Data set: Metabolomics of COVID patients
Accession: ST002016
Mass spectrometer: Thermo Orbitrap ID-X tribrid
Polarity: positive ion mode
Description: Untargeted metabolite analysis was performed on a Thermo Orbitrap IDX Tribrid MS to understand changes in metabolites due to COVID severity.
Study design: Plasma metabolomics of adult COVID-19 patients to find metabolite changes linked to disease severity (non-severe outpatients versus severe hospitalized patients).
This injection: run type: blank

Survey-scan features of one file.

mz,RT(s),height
369.3516,860,4.7e5
183.1014,860,2.5e5
134.9966,860,2.6e6
88.9687,860,1.3e6
118.9639,861,1.7e6
103.0068,861,1.8e6
118.9437,862,9.9e5
177.0072,862,3.5e5
215.9212,862,3.0e5
106.9640,862,2.8e6
205.0861,862,3.2e5
237.1098,863,1.2e6
344.8756,863,4.1e5
299.0805,863,2.2e5
209.0785,863,5.6e5
145.9544,863,2.6e5
315.0390,864,4.6e5
183.1016,864,3.7e5
188.9184,864,3.4e5
90.9488,864,6.1e5
203.0592,864,4.7e5
92.9499,864,2.8e5
247.9293,864,3.2e5
235.0491,864,3.1e5
219.0475,864,2.5e5
139.1119,864,2.2e5
106.9640,865,3.5e6
88.9687,865,2.5e6
248.9007,865,5.3e5
443.2865,865,4.4e5
230.8901,865,3.2e6
102.9705,865,1.6e6
246.9440,865,1.4e6
118.9437,865,1.3e6
89.9612,865,1.2e6
169.0860,865,6.8e5
162.9914,865,4.9e5
253.0684,865,3.4e5
132.9432,865,2.9e5
277.1412,865,2.2e5
